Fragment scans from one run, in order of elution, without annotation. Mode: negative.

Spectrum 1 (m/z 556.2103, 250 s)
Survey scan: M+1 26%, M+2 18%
79.9590 80
87.0053 80
94.9794 93
122.9737 999
138.0241 80
140.0207 80
150.0519 80
171.0008 80
196.0199 80
199.0260 80
200.0443 80
205.0382 80
214.0967 80
217.0038 80
231.1125 80
254.1562 80
284.0207 80
294.0982 80
308.1584 80
313.0249 80
332.0807 80
334.1403 80
335.1686 80
344.9538 80
347.9698 80
350.1095 80
352.2426 80
396.0363 80
404.1485 80
424.1462 80
437.0408 80
440.1045 80
458.1214 80
460.1570 80
474.1315 80
512.2267 93

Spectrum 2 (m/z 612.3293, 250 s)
74.9421 171
113.0677 171
122.9783 200
138.0224 599
139.0231 400
143.1274 171
154.0233 171
160.8397 171
171.0100 171
173.0929 200
178.0702 171
181.1041 171
186.0929 171
188.0168 171
196.0239 171
200.0523 171
212.0679 171
216.0691 171
217.1218 999
268.9848 171
277.1566 171
378.1870 171
387.9842 200
416.0783 171
416.1844 171
429.2436 171
431.0623 171
432.0812 171
454.0219 171
462.1035 171
470.0339 171
478.3145 171
493.2151 171
502.2003 171
522.0889 171
552.2594 200

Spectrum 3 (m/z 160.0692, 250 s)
41.0104 500
57.0337 500
57.9864 428
59.0161 500
88.0426 999
98.0651 428
99.9275 428

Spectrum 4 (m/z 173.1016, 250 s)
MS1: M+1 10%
43.0178 428
59.0150 428
59.9678 428
76.9728 428
83.0532 428
85.0333 428
86.0119 428
87.0184 428
88.0386 999
89.0436 428
136.9399 999
154.9456 428

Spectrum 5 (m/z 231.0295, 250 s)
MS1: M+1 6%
41.9990 93
59.0118 140
61.9880 40
63.9944 40
67.0025 40
71.0203 40
72.9939 93
79.9590 40
84.0487 47
84.9906 40
89.0224 40
96.9563 999
99.0501 40
101.0234 93
115.0910 40
121.0334 40
123.0189 40
125.0079 40
127.0240 47
137.9993 47
138.9734 40
140.0274 40
151.0658 40
153.0326 40
161.0180 40
171.0173 47
171.1423 93
181.0134 40
187.1123 40
201.0852 40

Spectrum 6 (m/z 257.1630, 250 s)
41.9972 999
44.0153 428
59.0075 500
61.9858 999
72.9879 428
75.0115 428
81.0307 428
83.0494 500
86.0615 500
96.9646 500
98.0247 428
99.0011 500
108.0470 428
110.0266 428
111.0268 500
112.0375 428
113.0273 428
114.9659 428
125.9603 428
126.0912 428
130.0832 428
131.0000 428
132.9826 500
139.0579 428
144.0215 428
151.0882 428
154.0861 428
157.0853 428
158.9685 428
164.9992 428
167.1162 428
168.1351 428
174.9895 500
177.0983 428
211.1439 500
239.1391 999

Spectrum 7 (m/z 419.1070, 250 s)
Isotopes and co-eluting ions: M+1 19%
61.9847 333
79.9602 285
96.9591 999
106.9702 285
115.0427 285
120.0444 285
122.9752 285
124.9671 333
125.9982 333
127.0367 333
128.8312 285
136.0713 333
138.0224 666
139.0247 285
139.9841 666
150.0243 285
154.0425 666
156.9972 285
158.0502 285
159.0641 285
168.0094 333
197.0266 333
198.0240 999
201.0892 285
210.1629 285
214.0494 285
217.0348 285
225.0070 285
225.9587 285
226.9590 285
255.0240 285
256.0798 285
258.0085 285
259.0591 285
273.0148 285
383.2130 333

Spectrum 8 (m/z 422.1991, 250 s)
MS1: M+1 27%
57.0337 45
59.0140 45
61.9891 53
71.0156 53
79.9527 53
87.0604 45
88.0386 211
98.0192 45
102.0160 45
106.9790 45
112.0449 45
115.0910 106
119.9797 53
138.0191 371
139.0247 106
140.0190 45
143.0719 45
147.1363 45
152.0173 45
156.0566 45
157.0906 53
159.0766 53
161.0144 45
163.0519 45
166.0461 45
178.9715 45
183.0173 45
200.0880 45
201.0892 999
202.8687 45
203.8707 45
203.9951 45
242.1016 53
263.9930 53
348.1533 53
419.0878 53

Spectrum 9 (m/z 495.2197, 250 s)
61.9880 999
89.0264 63
112.0375 63
138.0274 220
139.0198 73
140.0157 146
150.0415 63
160.0173 63
163.0106 63
166.0370 63
168.0513 63
168.9890 63
172.0056 63
173.0910 63
178.0140 63
194.1181 63
195.0708 63
201.0852 146
214.0165 63
216.9934 63
217.1135 73
230.0669 63
231.0613 63
249.9062 63
258.0671 63
272.1609 63
273.9560 63
287.0222 63
296.0100 63
299.0448 63
301.1263 63
318.1101 63
334.1377 63
344.0904 63
356.0906 63
369.0197 63

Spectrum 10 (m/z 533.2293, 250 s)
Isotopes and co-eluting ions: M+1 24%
79.9602 25
80.9194 37
138.0224 999
296.0245 25

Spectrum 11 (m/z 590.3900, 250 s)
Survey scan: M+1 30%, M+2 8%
79.9565 37
138.0241 999

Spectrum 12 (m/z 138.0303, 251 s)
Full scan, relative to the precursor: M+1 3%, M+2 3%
79.9589 999

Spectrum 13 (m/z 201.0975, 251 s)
59.0128 999
61.9890 75
79.9576 492
88.0452 75
113.0481 30
115.0909 45
138.0223 167
157.0358 45

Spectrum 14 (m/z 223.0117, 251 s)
44.9978 49
59.0128 999
60.0189 172
61.0115 49
61.9846 287
66.0716 49
73.9816 49
75.0114 49
77.0356 57
79.9576 607
85.0345 49
90.9727 49
93.9781 49
96.9604 57
102.0372 49
106.9832 49
113.0481 49
115.0969 49
122.9720 49
138.0206 381
139.0246 49
141.0334 49
145.0266 57
149.0069 115
157.0270 49
178.0888 49
180.0427 49
221.0842 49

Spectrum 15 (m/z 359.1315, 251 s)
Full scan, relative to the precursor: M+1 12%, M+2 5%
79.9564 80
138.0239 999

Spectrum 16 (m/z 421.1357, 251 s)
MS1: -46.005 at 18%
79.9576 68
138.0239 999

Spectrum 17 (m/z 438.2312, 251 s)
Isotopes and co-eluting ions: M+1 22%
74.0240 27
79.9601 27
127.0841 27
129.1056 40
138.0239 283
155.1221 27
173.0927 830
187.1063 120
196.0257 27
217.0036 27
217.1195 999

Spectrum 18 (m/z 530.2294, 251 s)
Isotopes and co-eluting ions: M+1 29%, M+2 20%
61.9879 96
64.9501 41
120.0135 41
129.0992 41
130.0911 48
138.0206 999
139.0213 41
139.1307 41
141.0869 41
142.0164 41
155.0836 96
157.0358 41
173.1057 96
183.0248 41
187.1121 96
200.0381 48
204.0531 41
209.1534 41
213.0204 41
217.1154 240
219.0786 41
220.8565 41
225.9184 41
226.0578 41
288.0751 48
296.0169 41
306.0869 41
309.1753 96
364.1707 41
372.2117 41
381.0506 41
433.1974 41
438.2575 41
440.1807 41
442.2736 41
453.1146 41

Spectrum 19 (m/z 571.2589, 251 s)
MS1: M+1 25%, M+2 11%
79.9564 57
81.9516 24
101.0276 24
106.9789 24
112.0150 24
117.0165 24
138.0239 999
138.1478 24
201.0810 24
217.0118 24
220.0282 28
250.9690 24
296.0363 24
299.1977 24
300.0442 24
308.2518 24
322.9782 24
327.0393 24
336.9252 24
337.1806 24
346.0192 24
349.1632 24
350.0697 24
350.2459 24
367.2343 24
380.0308 24
408.1244 24
410.2051 24
426.9142 24
454.1592 24
466.2600 24
493.2896 24
527.1805 24
530.2212 24
554.6757 24

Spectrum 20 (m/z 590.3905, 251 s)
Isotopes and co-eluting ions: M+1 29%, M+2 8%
138.0223 999

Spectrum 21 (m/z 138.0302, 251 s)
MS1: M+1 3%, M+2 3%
79.9589 999

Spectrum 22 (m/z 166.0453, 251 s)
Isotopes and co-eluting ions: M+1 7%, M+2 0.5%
41.0184 22
41.9989 176
66.0099 155
68.0289 22
69.0107 44
71.0286 22
79.9589 999
81.0103 65
92.0226 22
93.9686 22
95.0355 44
96.0217 87
97.0033 257
98.0316 44
106.0058 44
108.0221 22
121.0147 87
123.0328 109
124.0152 87
138.0206 65
149.0172 44

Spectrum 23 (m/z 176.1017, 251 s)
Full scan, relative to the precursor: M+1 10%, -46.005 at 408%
59.0139 999

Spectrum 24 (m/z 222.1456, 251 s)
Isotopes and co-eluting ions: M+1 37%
59.0150 999
124.0120 21
138.0256 28

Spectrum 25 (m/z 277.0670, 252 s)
59.0117 82
64.9705 23
69.0341 23
72.0114 23
73.0118 23
75.0126 23
78.9193 23
79.9564 82
80.9635 23
86.0666 23
88.0425 23
104.9882 23
106.9760 27
111.0830 23
138.0223 999
145.0520 23
160.0670 23
166.0260 23
178.9883 23
188.9388 23
196.9732 23
205.1788 23
235.9830 23
236.9966 27
248.9827 27

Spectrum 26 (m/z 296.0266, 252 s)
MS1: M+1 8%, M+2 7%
59.0139 56
60.0113 56
60.9962 196
61.9913 56
75.0114 196
79.9564 196
100.0384 65
110.9882 56
112.0374 56
116.0699 56
117.0865 56
127.0112 56
138.0206 999
152.0292 56
162.0967 56
163.2043 56
164.8367 56
165.0027 56
169.8668 56
179.0465 56
183.0077 56
192.9449 65
196.9732 56
235.9960 56
250.1393 56

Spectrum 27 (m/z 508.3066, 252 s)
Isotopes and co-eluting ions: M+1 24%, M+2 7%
59.0171 76
60.9940 153
79.9601 76
138.0239 999
156.9830 65
164.0815 76
168.0675 76
199.0634 65
207.1401 65
212.0636 65
213.0881 65
217.1216 65
225.0721 65
243.0995 65
276.0928 65
286.8005 65
287.1457 65
405.1404 65
419.2342 65
442.2943 65
460.1777 65
472.2052 76

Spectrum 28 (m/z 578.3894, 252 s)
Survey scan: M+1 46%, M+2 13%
79.9576 285
121.0302 285
138.0256 999
156.9883 285
164.0887 285
201.0272 285
210.9988 285
220.0865 285
255.0955 285
274.1255 285
317.1255 285
325.2248 285
369.2083 285
381.2673 285
391.1625 285
461.2575 285
508.2773 285
516.5641 285
520.2565 285
526.7418 285
530.2632 285

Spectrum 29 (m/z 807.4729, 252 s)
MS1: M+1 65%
138.0239 999
176.0971 999
222.0045 500
222.1365 999
293.1708 999
301.9898 428
318.1047 428
339.2223 428
407.1625 428
542.3108 428
575.1799 428
578.3456 500
645.0287 428
765.3450 428
777.4170 428

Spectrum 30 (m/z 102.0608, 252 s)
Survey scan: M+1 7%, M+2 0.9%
42.0008 999

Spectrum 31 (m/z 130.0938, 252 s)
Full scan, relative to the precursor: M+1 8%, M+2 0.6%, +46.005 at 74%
45.0015 999
68.0243 856
71.0143 856
72.0078 856
82.0648 856

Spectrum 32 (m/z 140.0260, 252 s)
81.9541 999
140.0239 36

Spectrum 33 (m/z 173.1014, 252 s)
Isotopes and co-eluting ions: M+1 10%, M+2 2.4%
41.9998 428
43.0205 428
59.0171 428
63.9640 428
73.0346 428
81.9592 999
86.0210 500
87.0209 500
127.1142 428
129.1024 428
131.0755 428

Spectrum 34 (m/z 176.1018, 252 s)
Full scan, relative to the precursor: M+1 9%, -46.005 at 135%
59.0139 999

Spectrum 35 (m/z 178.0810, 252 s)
58.0078 39
59.0150 999
60.0189 98
60.9929 961

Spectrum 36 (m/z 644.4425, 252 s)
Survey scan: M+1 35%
59.0128 121
176.0934 999

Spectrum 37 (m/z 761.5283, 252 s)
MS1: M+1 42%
59.0117 51
176.0915 999
293.1683 131

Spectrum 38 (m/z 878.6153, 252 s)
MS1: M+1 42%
176.0934 999
293.1707 382
410.2478 69
527.3322 66

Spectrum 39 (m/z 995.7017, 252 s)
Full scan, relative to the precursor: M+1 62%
59.0139 34
176.0934 999
178.0719 57
293.1683 773
295.1495 56
410.2478 158
527.3354 672
644.4006 259
761.4969 34

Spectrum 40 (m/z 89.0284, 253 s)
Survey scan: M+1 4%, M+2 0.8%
41.0049 526
43.0205 999
45.0006 113

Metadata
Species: Haliotis discus hannai
Instrument: ABI Sciex 5600 TripleTOF
Material: hepatopancreas
Acclimation: 30 °C for 62 days
Treatment: 31 °C acute heat for 3 hours
Method: negative ion mode, HILIC
This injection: chromatography: HILIC; Acquity UPLC BEH Amide (100 x 2.1mm, 1.7µm); heat exposure: group H exposure to 31°C for 3hours
Dataset: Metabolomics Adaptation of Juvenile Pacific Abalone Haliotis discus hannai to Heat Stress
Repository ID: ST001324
